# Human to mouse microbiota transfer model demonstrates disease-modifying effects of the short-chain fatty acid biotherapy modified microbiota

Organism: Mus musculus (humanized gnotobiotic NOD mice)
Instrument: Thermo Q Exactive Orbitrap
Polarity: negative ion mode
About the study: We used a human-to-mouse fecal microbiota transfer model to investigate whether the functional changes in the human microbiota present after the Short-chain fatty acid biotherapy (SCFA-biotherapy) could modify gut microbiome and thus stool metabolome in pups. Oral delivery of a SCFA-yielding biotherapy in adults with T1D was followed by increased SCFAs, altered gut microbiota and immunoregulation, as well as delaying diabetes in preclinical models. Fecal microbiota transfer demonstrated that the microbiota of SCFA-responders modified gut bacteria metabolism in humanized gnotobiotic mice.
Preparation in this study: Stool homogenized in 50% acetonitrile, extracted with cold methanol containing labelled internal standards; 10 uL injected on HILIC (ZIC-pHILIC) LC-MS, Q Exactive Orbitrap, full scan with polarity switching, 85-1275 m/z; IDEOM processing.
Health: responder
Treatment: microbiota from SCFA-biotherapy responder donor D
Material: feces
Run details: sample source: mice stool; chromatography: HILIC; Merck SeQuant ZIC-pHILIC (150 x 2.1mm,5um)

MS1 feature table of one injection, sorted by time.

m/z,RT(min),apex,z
594.3365,4.36,2.1e6,-
394.2280,4.36,1.9e6,-
340.1865,4.36,1.4e6,-
589.3019,4.37,2.3e6,-
214.1893,4.37,1.9e6,-
476.2411,4.37,1.7e6,-
323.2226,4.37,1.5e6,-
354.2723,4.37,1.5e6,-
297.1681,4.39,2.4e6,-
413.1823,4.39,1.6e6,-
449.3270,4.40,2.5e6,-
333.1474,4.42,1.6e6,-
305.1062,4.42,1.5e6,-
94.9804,4.43,2.0e6,-
197.1183,4.43,1.3e6,-
425.2215,4.43,1.1e6,-
519.3272,4.45,2.2e6,-
199.1339,4.45,1.8e6,-
320.2281,4.45,1.7e6,-
393.2907,4.46,2.5e6,-
377.2908,4.46,1.7e6,-
477.3053,4.46,1.6e6,-
233.1015,4.46,1.2e6,-
281.2808,4.48,2.5e6,-
401.2529,4.48,2.0e6,-
442.2806,4.48,1.6e6,-
242.1763,4.48,1.4e6,-
475.3721,4.48,1.0e6,-
279.1828,4.49,2.4e6,-
279.2587,4.49,2.0e6,-
279.2740,4.49,1.9e6,-
241.1770,4.49,1.5e6,-
301.1437,4.51,2.1e6,-
445.1990,4.51,1.7e6,-
517.2833,4.51,1.5e6,-
343.0848,4.51,1.4e6,-
490.3609,4.52,2.7e6,-
294.1479,4.52,2.4e6,-
455.3523,4.52,1.9e6,-
517.3520,4.52,1.5e6,-
378.1983,4.52,1.1e6,-
280.2199,4.54,1.5e6,-
281.2070,4.54,1.1e6,-
460.2418,4.54,9.5e5,-
518.3199,4.55,2.2e6,-
513.2718,4.55,2.1e6,-
287.6120,4.55,1.8e6,-
472.3509,4.55,1.6e6,-
337.2380,4.55,1.5e6,-
583.2874,4.57,2.4e6,-
500.3096,4.57,2.2e6,-
293.0667,4.57,1.7e6,-
261.1276,4.57,1.5e6,-
398.1637,4.58,2.1e6,-
333.1469,4.58,2.0e6,-
391.2123,4.58,1.6e6,-
358.1689,4.58,1.0e6,-
579.2639,4.58,1.0e6,-
595.2681,4.60,3.1e6,-
941.5085,4.60,2.2e6,-
475.2563,4.60,1.7e6,-
447.3113,4.60,1.5e6,-
466.2938,4.60,1.3e6,-
360.1500,4.60,1.2e6,-
303.0908,4.62,1.6e6,-
129.0557,4.62,1.6e6,-
340.1878,4.62,1.6e6,-
323.0770,4.62,1.4e6,-
411.1606,4.62,1.4e6,-
243.1244,4.62,9.3e5,-
253.0718,4.63,2.5e6,-
256.0648,4.63,2.1e6,-
255.1340,4.63,1.8e6,-
390.2026,4.63,1.5e6,-
389.7088,4.63,1.3e6,-
237.1244,4.63,1.2e6,-
293.1509,4.63,1.2e6,-
463.3066,4.63,1.2e6,-
490.2186,4.65,2.0e6,-
115.0763,4.65,1.4e6,-
407.1772,4.66,2.3e6,-
371.2435,4.66,1.9e6,-
539.2519,4.66,1.8e6,-
565.3229,4.66,1.8e6,-
267.6346,4.66,1.6e6,-
450.2970,4.66,1.5e6,-
292.1244,4.66,1.3e6,-
471.2423,4.66,1.1e6,-
458.2761,4.68,2.9e6,-
142.0998,4.68,2.9e6,-
233.6047,4.68,2.9e6,-
407.2077,4.68,2.8e6,-
380.1759,4.68,2.8e6,-
203.0835,4.68,2.7e6,-
303.1545,4.68,2.6e6,-
317.6407,4.68,2.6e6,2
403.2336,4.68,2.5e6,-
317.1969,4.68,2.4e6,-
183.1026,4.68,2.4e6,-
417.2487,4.68,2.3e6,-
529.2476,4.68,2.2e6,-
404.2114,4.68,2.2e6,-
389.2532,4.68,2.2e6,-
185.1183,4.68,2.2e6,-
595.7697,4.68,2.1e6,-
241.1456,4.68,2.1e6,-
128.0352,4.68,2.0e6,-
264.1385,4.68,2.0e6,-
214.6098,4.68,2.0e6,-
271.1290,4.68,1.9e6,-
423.2024,4.68,1.9e6,-
201.6019,4.68,1.9e6,-
375.2728,4.68,1.8e6,-
323.1615,4.68,1.8e6,-
300.1930,4.68,1.7e6,-
327.1809,4.68,1.6e6,-
309.1464,4.68,1.6e6,-
445.2002,4.68,1.6e6,-
380.2149,4.68,1.5e6,-
213.1133,4.68,1.4e6,-
157.0869,4.68,1.4e6,-
400.1800,4.68,1.4e6,-
355.2125,4.68,1.4e6,-
239.1654,4.68,1.4e6,-
187.0972,4.68,1.3e6,-
365.1962,4.68,1.3e6,-
450.2191,4.68,1.3e6,-
225.1608,4.68,1.3e6,-
233.1017,4.68,1.3e6,-
338.1728,4.68,1.2e6,-
384.5958,4.68,1.2e6,-
316.1348,4.68,1.0e6,-
298.1337,4.69,3.1e6,-
601.2872,4.69,2.9e6,-
128.0843,4.69,2.7e6,-
609.2645,4.69,2.6e6,-
323.6593,4.69,2.5e6,-
299.1864,4.69,2.4e6,-
583.2930,4.69,2.4e6,-
522.2455,4.69,2.2e6,1
203.1288,4.69,2.2e6,-
540.2562,4.69,2.1e6,-
374.1702,4.69,2.0e6,-
303.2174,4.69,1.9e6,-
237.5672,4.69,1.9e6,-
241.1147,4.69,1.9e6,-
275.1305,4.69,1.9e6,2
430.2264,4.69,1.6e6,-
304.6179,4.69,1.6e6,-
315.1268,4.69,1.6e6,-
429.2488,4.69,1.5e6,-
430.1928,4.69,1.4e6,-
487.2569,4.69,1.4e6,-
269.1758,4.69,1.3e6,-
339.1798,4.69,1.3e6,-
195.1027,4.69,1.3e6,-
169.0869,4.69,1.2e6,-
243.1602,4.69,1.2e6,-
177.1028,4.69,1.2e6,-
215.6176,4.69,1.1e6,-
472.2052,4.69,1.0e6,-
242.6086,4.71,1.9e6,-
360.2109,4.71,1.7e6,-
392.1819,4.71,1.4e6,-
381.1913,4.71,1.3e6,-
276.6389,4.71,1.3e6,-
304.1171,4.72,2.4e6,-
617.2627,4.72,1.4e6,-
237.1135,4.72,9.0e5,-
481.2988,4.74,9.6e5,-
303.0904,4.77,9.7e5,-
410.1648,4.78,1.2e6,-
413.1819,4.78,8.4e5,-
335.0776,4.78,7.6e5,-
267.0513,4.78,6.5e5,-
314.1076,4.80,8.0e5,-
100.9855,4.80,7.9e5,-
556.3258,4.80,7.0e5,-
239.1122,4.81,8.6e5,-
454.2853,4.81,8.4e5,-
297.0411,4.81,8.1e5,-
283.0839,4.81,6.4e5,-
500.2712,4.81,5.2e5,-
377.2911,4.83,9.9e5,-
357.1667,4.84,3.1e6,-
326.1725,4.84,2.6e6,-
365.2328,4.84,2.1e6,-
325.1406,4.84,2.0e6,-
306.1236,4.84,1.9e6,-
291.0541,4.84,1.6e6,-
319.1309,4.84,1.6e6,-
425.2898,4.84,1.6e6,-
515.1223,4.84,1.5e6,-
279.0874,4.84,1.4e6,-
277.0733,4.84,1.3e6,-
287.0564,4.84,1.3e6,-
342.1009,4.84,1.3e6,-
263.1408,4.84,1.3e6,-
378.2013,4.84,1.3e6,-
1059.4983,4.84,1.2e6,-
314.2091,4.84,1.2e6,-
504.2334,4.84,1.2e6,-
375.2731,4.84,1.1e6,-
290.1036,4.84,1.1e6,-
255.0514,4.84,1.1e6,-
227.0926,4.84,1.0e6,-
237.0778,4.84,9.4e5,-
214.1084,4.84,8.9e5,-
175.0976,4.84,8.4e5,-
528.2638,4.86,3.1e6,-
330.2035,4.86,3.0e6,-
425.2190,4.86,3.0e6,1
263.6283,4.86,3.0e6,-
127.0764,4.86,2.9e6,-
289.1116,4.86,2.7e6,-
446.1575,4.86,2.6e6,-
275.1868,4.86,2.5e6,-
211.0976,4.86,2.5e6,-
390.1668,4.86,2.4e6,-
255.1240,4.86,2.4e6,-
358.1411,4.86,2.3e6,-
319.2126,4.86,2.0e6,-
309.1464,4.86,2.0e6,-
285.1343,4.86,2.0e6,-
387.1544,4.86,2.0e6,-
360.1556,4.86,1.9e6,-
261.1708,4.86,1.9e6,-
303.0993,4.86,1.9e6,-
332.1188,4.86,1.8e6,-
278.1034,4.86,1.8e6,-
241.1447,4.86,1.6e6,-
261.1276,4.86,1.6e6,-
386.1653,4.86,1.6e6,-
103.0400,4.86,1.6e6,-
336.1568,4.86,1.5e6,-
529.7479,4.86,1.5e6,-
300.1930,4.86,1.5e6,-
193.0705,4.86,1.4e6,-
313.1655,4.86,1.3e6,-
279.1236,4.86,1.3e6,-
317.1154,4.86,1.3e6,-
170.0950,4.86,1.2e6,-
426.1900,4.86,1.2e6,-
253.1196,4.86,1.2e6,-
519.3298,4.86,1.2e6,-
307.0830,4.86,1.1e6,-
351.2173,4.86,1.1e6,-
284.1131,4.86,1.1e6,-
377.0877,4.86,1.0e6,-
347.2080,4.86,1.0e6,-
377.1967,4.86,1.0e6,-
231.1603,4.86,9.8e5,-
237.1133,4.86,9.8e5,-
361.1406,4.86,9.8e5,-
261.1137,4.86,9.7e5,-
317.1489,4.86,9.4e5,-
385.0931,4.86,8.9e5,-
320.1145,4.86,8.9e5,-
263.0585,4.86,8.7e5,-
376.1810,4.86,8.4e5,-
207.0861,4.86,8.2e5,-
338.1715,4.86,7.9e5,-
399.2028,4.86,7.4e5,-
327.1577,4.86,6.6e5,-
393.1668,4.87,3.0e6,-
592.2246,4.87,2.9e6,-
408.1491,4.87,2.5e6,-
293.1331,4.87,2.4e6,-
356.1828,4.87,2.3e6,-
554.2834,4.87,2.2e6,-
287.1863,4.87,2.1e6,-
244.6061,4.87,2.0e6,-
363.1540,4.87,2.0e6,-
289.1656,4.87,1.9e6,-
219.5880,4.87,1.8e6,-
276.6386,4.87,1.7e6,-
253.1448,4.87,1.7e6,-
157.0869,4.87,1.6e6,-
423.1759,4.87,1.6e6,-
299.1497,4.87,1.6e6,-
277.1224,4.87,1.5e6,-
374.1638,4.87,1.5e6,-
318.1507,4.87,1.5e6,-
410.1931,4.87,1.5e6,-
485.2216,4.87,1.5e6,-
329.1969,4.87,1.4e6,-
246.1118,4.87,1.4e6,-
269.1394,4.87,1.4e6,-
268.0827,4.87,1.4e6,-
199.0976,4.87,1.3e6,-
223.1705,4.87,1.3e6,-
364.1875,4.87,1.3e6,-
247.5990,4.87,1.2e6,-
617.2591,4.87,1.2e6,-
200.0929,4.87,1.2e6,-
245.1395,4.87,1.2e6,-
312.1569,4.87,1.2e6,-
381.1919,4.87,1.2e6,-
503.2491,4.87,1.2e6,-
242.1415,4.87,1.1e6,-
533.2613,4.87,1.0e6,-
468.2462,4.87,1.0e6,-
422.1928,4.87,1.0e6,-
327.1029,4.87,9.9e5,-
362.1648,4.87,9.5e5,-
350.1710,4.87,9.2e5,-
350.1238,4.87,9.0e5,-
291.1815,4.87,7.3e5,-
401.2177,4.89,2.2e6,-
265.1446,4.89,1.7e6,-
301.1653,4.89,1.4e6,-
357.2136,4.89,1.1e6,-
220.0974,4.89,1.0e6,-
321.0986,4.89,9.9e5,-
448.2369,4.89,9.1e5,-
428.1759,4.89,8.8e5,-
269.1270,4.89,8.8e5,-
294.6016,4.89,8.6e5,-
393.2641,4.89,7.8e5,-
185.1060,4.90,1.6e6,-
639.1563,4.90,1.4e6,-
227.1038,4.90,1.3e6,-
465.2357,4.90,1.2e6,-
202.0757,4.90,1.1e6,-
435.1765,4.90,1.0e6,-
303.1816,4.90,9.8e5,-
375.2024,4.90,9.5e5,-
440.1505,4.90,9.2e5,-
234.0776,4.90,8.6e5,-
326.1365,4.90,8.4e5,-
211.0812,4.90,8.3e5,-
266.1037,4.90,7.1e5,-
291.1095,4.92,2.6e6,-
367.1508,4.92,2.3e6,-
287.1500,4.92,2.0e6,-
371.2195,4.92,2.0e6,-
349.2015,4.92,1.8e6,-
248.0927,4.92,1.6e6,-
389.1923,4.92,1.4e6,-
261.1347,4.92,1.3e6,-
259.1304,4.92,1.1e6,-
343.1523,4.92,9.6e5,-
322.1296,4.92,8.4e5,-
180.1082,4.92,8.0e5,-
389.1391,4.92,7.4e5,-
337.1405,4.92,6.8e5,-
242.1867,4.92,6.6e5,-
294.1465,4.92,6.5e5,-
224.0928,4.93,1.9e6,-
201.1132,4.93,1.6e6,-
316.1869,4.93,1.1e6,-
321.1457,4.93,1.0e6,-
329.1040,4.93,7.2e5,-
280.0825,4.93,6.6e5,-
380.1492,4.93,6.5e5,-
232.0631,4.93,6.4e5,-
115.0764,4.95,1.8e6,-
281.0668,4.95,8.7e5,-
241.1195,4.95,8.1e5,-
265.0719,4.95,7.3e5,-
351.1564,4.95,5.8e5,-
370.0960,4.96,9.6e5,-
336.1084,4.96,8.1e5,-
609.1452,4.96,5.6e5,-
274.1297,4.96,5.2e5,-
293.0667,4.98,2.2e6,-
515.2867,4.98,1.4e6,-
477.1983,4.98,9.0e5,-
138.0560,4.98,7.3e5,-
353.2697,4.98,6.4e5,-
227.1391,4.98,5.9e5,-
235.1704,4.98,5.6e5,-
305.0676,4.98,5.3e5,-
215.0928,4.98,4.5e5,-
207.0668,4.98,4.2e5,-
565.2835,4.98,4.2e5,-
254.1031,4.99,2.4e6,-
253.1080,4.99,1.8e6,-
306.0984,4.99,9.2e5,-
297.0408,4.99,8.7e5,-
183.0492,4.99,7.7e5,-
315.2542,4.99,6.8e5,-
406.1975,4.99,6.3e5,-
363.1806,4.99,5.8e5,-
339.0721,4.99,5.4e5,-
314.1244,4.99,5.3e5,-
425.2504,4.99,5.1e5,-
184.0978,4.99,4.9e5,-
245.0486,4.99,4.5e5,-
296.1621,4.99,4.4e5,-
347.1358,5.01,2.6e6,-
129.0557,5.01,1.9e6,-
337.0921,5.01,1.3e6,-
271.1191,5.01,5.2e5,-
236.0926,5.01,5.1e5,-
181.0618,5.01,3.5e5,-
256.0650,5.02,2.8e6,-
303.0898,5.02,1.8e6,-
252.0876,5.02,1.0e6,-
282.6401,5.02,6.8e5,-
